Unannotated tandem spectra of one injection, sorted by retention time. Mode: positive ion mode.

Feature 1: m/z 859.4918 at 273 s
- over 70%: 169.1305; 258.1043; 859.4928
- 30 to 70%: 197.1250; 230.1093; 231.1664; 240.0937; 338.1298; 437.1973; 441.2998; 730.9432; 731.4450; 850.4886; 850.9891
- 10 to 30%: 183.1460; 211.1402; 212.0996; 310.2074; 409.2015; 567.3056; 615.8642; 851.4902

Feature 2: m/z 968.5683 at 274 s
- over 70%: 473.2682
- 30 to 70%: 496.3048; 968.5684
- 10 to 30%: 397.2378; 474.2715
- up to 10%: 197.1248; 199.1044; 296.1916; 298.1706; 360.1842; 369.2439; 376.2166; 395.2586; 398.2410; 468.3104; 475.2731; 478.2933; 497.3076; 498.3101; 572.3353; 573.3380; 593.3568

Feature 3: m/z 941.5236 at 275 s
- over 70%: 941.5240
- 30 to 70%: 136.0733; 292.1237; 421.1645
- 10 to 30%: 169.1305; 181.0938; 197.1245; 231.1658; 275.0977; 293.1266; 422.1671; 441.2990; 617.2819; 730.3652; 730.9420; 731.4437; 825.9413; 826.4436; 882.9835
- up to 10%: 211.1400; 258.1035; 882.4830

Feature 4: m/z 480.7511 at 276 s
- over 70%: 136.0735
- 30 to 70%: 181.0938
- 10 to 30%: 70.0649; 86.0951; 137.0767; 169.1310; 292.1240; 421.1647
- up to 10%: 84.0435; 91.0533; 119.0466; 147.0423; 155.0791; 167.0806; 209.0888; 227.0986; 258.1032; 275.0993; 293.1279; 338.1324; 457.7256; 458.2239

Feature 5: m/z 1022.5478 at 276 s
- over 70%: 995.0375; 995.5356
- 30 to 70%: 370.1321; 400.1405; 441.2988; 499.1758; 511.1727; 529.1829; 730.9407; 980.0341; 980.5322; 996.0390; 996.5372; 1022.5529
- 10 to 30%: 211.1402; 372.1465; 382.1320; 547.1954; 941.5235; 981.0349; 1013.0448; 1013.5452

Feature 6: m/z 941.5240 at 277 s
- over 70%: 292.1239; 941.5240
- 30 to 70%: 136.0732; 421.1646
- 10 to 30%: 169.1305; 181.0938; 197.1247; 211.1400; 231.1663; 258.1036; 275.0973; 293.1266; 422.1678; 441.2995; 617.2830; 730.3654; 730.9420; 731.4435; 825.9420; 826.4444; 882.4831; 882.9861

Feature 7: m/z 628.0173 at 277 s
- over 70%: 136.0732
- 30 to 70%: 86.0954; 181.0938; 231.1661; 292.1241; 421.1649
- 10 to 30%: 70.0651; 118.0842; 169.1307; 183.1460; 197.1251; 258.1041; 275.0973; 293.1275
- up to 10%: 137.0769; 182.0971; 185.1617; 211.1401; 264.1299; 310.2076; 422.1670; 617.2828

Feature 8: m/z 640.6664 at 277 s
- over 70%: 136.0732
- 30 to 70%: 181.0945
- 10 to 30%: 129.0999; 292.1236
- up to 10%: 70.0647; 86.0946; 119.0466; 137.0759; 147.0421; 159.0888; 169.1301; 182.0957; 183.1446; 197.1261; 202.0795; 258.0735; 258.1030; 264.1302; 275.0979; 293.1302; 421.1653; 493.5700

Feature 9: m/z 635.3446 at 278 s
- over 70%: 136.0730
- 10 to 30%: 70.0661; 86.0956; 169.1313; 181.0945; 183.1463; 292.1248
- up to 10%: 119.0471; 120.0793; 129.0976; 137.0777; 147.0406; 197.1274; 202.0812; 230.1066; 231.1678; 258.0760; 275.0962; 376.2112; 404.7206; 421.1661; 473.2706

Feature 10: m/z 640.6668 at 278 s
- over 70%: 136.0736
- 10 to 30%: 86.0960; 129.1008; 169.1307; 181.0939; 292.1257
- up to 10%: 70.0642; 84.0796; 91.0511; 119.0463; 120.0796; 137.0759; 147.0411; 159.0892; 199.1067; 202.0816; 227.0990; 230.1478; 239.1464; 258.1048; 275.0977; 405.7264

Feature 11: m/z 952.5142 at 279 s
- over 70%: 952.5162
- 10 to 30%: 120.0786; 129.1000; 341.1749
- up to 10%: 136.0716; 169.1276; 181.0935; 183.1462; 197.1242; 199.1051; 211.1385; 226.1141; 226.1514; 244.1231; 245.1229; 279.1304; 280.1582; 292.1195; 298.1686; 323.1688; 342.1787; 949.5522

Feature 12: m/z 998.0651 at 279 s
- over 70%: 998.0672
- 30 to 70%: 258.1048; 405.2069; 534.2474
- 10 to 30%: 101.0699; 136.0726; 249.1556; 277.1494; 421.1656; 441.3000; 527.2738; 535.2500; 730.9453; 731.4443; 843.4530; 882.9836
- up to 10%: 197.1245; 230.1088; 231.1666; 292.1243; 730.3688; 939.5271

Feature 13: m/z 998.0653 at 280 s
- over 70%: 998.0657
- 30 to 70%: 258.1040; 405.2067; 534.2470
- 10 to 30%: 101.0696; 136.0733; 211.1405; 231.1665; 249.1556; 277.1503; 292.1241; 421.1646; 441.2994; 535.2507; 730.3672; 730.9442; 731.4436; 843.4492; 882.4863
- up to 10%: 406.2087; 882.9846; 939.0249

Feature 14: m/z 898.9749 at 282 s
- over 70%: 227.0979; 489.2285; 583.3140; 725.4072
- 30 to 70%: 230.1093; 296.1913; 331.1551; 340.1804; 395.2582; 584.3160; 626.3401; 707.3976; 726.4106
- 10 to 30%: 197.1245; 199.1042; 263.1371; 455.2561; 490.2312; 496.3045; 608.3319; 708.3955; 809.4073

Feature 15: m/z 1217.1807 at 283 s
- over 70%: 441.2995; 730.9438; 731.4440; 1135.2836; 1135.6149; 1135.9501; 1151.6792; 1217.1849
- 30 to 70%: 231.1656; 786.9659; 919.8392; 957.1997; 957.5328; 957.8673; 995.2284; 995.5604; 1049.6077; 1092.2643; 1094.6543; 1134.9441; 1136.2870; 1152.6804

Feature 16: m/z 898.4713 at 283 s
- over 70%: 583.3127; 725.4083
- 30 to 70%: 86.0953; 129.0999; 197.1253; 227.0974; 230.1084; 244.1264; 263.1357; 296.1907; 331.1554; 340.1783; 395.2586; 489.2275; 584.3182; 626.3423; 707.3984; 726.4117
- 10 to 30%: 169.1316; 199.1040; 226.1500; 490.2317

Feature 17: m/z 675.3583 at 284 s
- over 70%: 136.0732
- 30 to 70%: 129.1000; 249.1556
- 10 to 30%: 86.0951; 260.1890; 277.1504; 334.1698
- up to 10%: 70.0655; 84.0789; 137.0773; 183.1466; 197.1253; 200.1006; 217.1283; 226.1161; 226.1501; 245.1241; 250.1581; 258.1046; 371.1848; 469.2378; 509.3142

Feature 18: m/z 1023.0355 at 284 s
- over 70%: 261.1534; 640.3572
- 30 to 70%: 86.0944; 120.0793; 136.0733; 181.0949; 197.1237; 229.1509; 231.1659; 233.1618; 292.1239; 298.1716; 323.1650; 374.2370; 392.1890; 410.1961; 641.3635; 794.3961; 859.4495; 939.5245
- 10 to 30%: 169.1308; 280.1617

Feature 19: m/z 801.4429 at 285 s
- over 70%: 169.1307; 338.1285; 437.1958
- 30 to 70%: 183.1460; 211.1408; 342.2331; 409.2009
- 10 to 30%: 70.0650; 86.0955; 136.0733; 170.1342; 197.1251; 339.1324; 343.2335; 410.2027; 438.1979; 550.2792; 607.2964; 681.4087; 681.9101; 711.3807; 799.4713

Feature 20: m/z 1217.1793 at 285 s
- over 70%: 441.2986; 730.9424; 731.4412; 957.5326; 1135.2804; 1135.6124; 1151.6752
- 30 to 70%: 231.1664; 786.9688; 919.8369; 957.1948; 957.8625; 994.8948; 995.2232; 995.5619; 1049.5966; 1094.6537; 1134.9487; 1135.9518; 1136.2814; 1152.6804; 1217.1870

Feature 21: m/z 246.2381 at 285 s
- over 70%: 246.2386
- 10 to 30%: 88.0741; 106.0848; 228.2271
- up to 10%: 70.0662; 102.0905; 202.2147

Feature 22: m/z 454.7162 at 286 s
- over 70%: 222.1091; 250.1015
- 30 to 70%: 245.1102; 349.1676
- 10 to 30%: 70.0659; 120.0788; 217.1334; 223.1123; 265.1476; 321.1751; 350.1771; 420.2047
- up to 10%: 72.0783; 121.0790; 166.0867; 182.0824; 227.0947; 246.1087; 251.1012; 266.1521; 305.1812; 421.2054

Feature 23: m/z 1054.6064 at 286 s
- over 70%: 1054.6080
- 30 to 70%: 136.0731; 227.1713; 292.1243; 421.1649; 441.2999; 647.3294
- 10 to 30%: 181.0940; 199.1770; 211.1408; 231.1664; 244.1241; 258.1032; 390.2326; 407.2579; 518.2897; 534.2475; 619.3358; 648.3334; 843.4509; 939.5292; 956.5350

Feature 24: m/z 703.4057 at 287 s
- over 70%: 86.0955; 136.0733; 199.1767; 227.1713; 231.1657
- 30 to 70%: 120.0783; 129.1003; 169.1309; 173.1266; 292.1236; 421.1654; 647.3303
- 10 to 30%: 70.0642; 101.0694; 118.0847; 181.0931; 183.1455; 197.1235; 211.1398; 226.1533; 258.1047; 390.2348

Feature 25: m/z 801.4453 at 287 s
- over 70%: 169.1304
- 30 to 70%: 70.0646; 183.1464; 197.1237; 211.1389; 226.1517; 338.1298; 340.1551; 342.2338; 409.2011; 437.1950
- 10 to 30%: 86.0948; 129.0997; 136.0732; 201.1201; 226.1130; 227.0996; 245.1235; 284.1674; 296.1938; 300.1879; 583.3190

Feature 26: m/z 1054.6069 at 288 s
- over 70%: 647.3301; 1054.6093
- 30 to 70%: 136.0730; 199.1772; 227.1713; 245.1081; 292.1235; 421.1640; 441.2993; 518.2899
- 10 to 30%: 86.0954; 181.0950; 183.1466; 211.1412; 231.1655; 244.1257; 258.1034; 390.2317; 534.2494; 648.3336; 956.5328; 995.5679

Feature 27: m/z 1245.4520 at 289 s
- over 70%: 441.3023; 730.9431; 1151.6781; 1172.9835; 1173.3146
- 30 to 70%: 86.0954; 169.1311; 197.1264; 211.1425; 231.1668; 296.1939; 731.4463; 957.5330; 995.2340; 995.5585; 995.8948; 1032.9255; 1033.2573; 1094.6569; 1130.3051; 1152.6819; 1173.6444

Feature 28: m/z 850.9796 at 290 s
- over 70%: 437.1969
- 30 to 70%: 169.1309; 231.1665; 338.1292; 409.2024; 441.3004; 550.2784
- 10 to 30%: 70.0649; 86.0956; 183.1464; 197.1259; 211.1408; 324.2241; 410.2051; 438.1995; 442.3044; 551.2802; 607.2999; 630.8326; 711.3847; 735.8995
- up to 10%: 736.4016

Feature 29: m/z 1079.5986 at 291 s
- over 70%: 473.2686
- 10 to 30%: 474.2715; 508.2695
- up to 10%: 169.1296; 197.1243; 296.1926; 342.1763; 376.2166; 381.2065; 409.2019; 410.2032; 455.2561; 475.2728; 480.2722; 509.2720; 510.2760; 572.3361; 573.3436; 579.3394; 607.3364; 608.3395; 640.3564

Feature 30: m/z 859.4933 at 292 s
- over 70%: 437.1964
- 30 to 70%: 86.0956; 169.1304; 183.1453; 185.1624; 211.1415; 231.1676; 338.1315; 409.2016; 441.3013; 550.2775
- 10 to 30%: 70.0641; 120.0781; 129.1012; 136.0739; 197.1263; 339.1313; 410.2087; 438.2002; 607.2981; 735.8919; 812.9343

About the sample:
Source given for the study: food metagenome
Mass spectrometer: maXis
Preparation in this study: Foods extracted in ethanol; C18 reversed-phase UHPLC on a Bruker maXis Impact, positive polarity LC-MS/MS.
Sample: dose: 10x dilution; method: C18 RP-UHPLC, positive mode, maXis Impact; material: food; extract: ethanol
Dataset: FOOD Project - Plate 1
Repository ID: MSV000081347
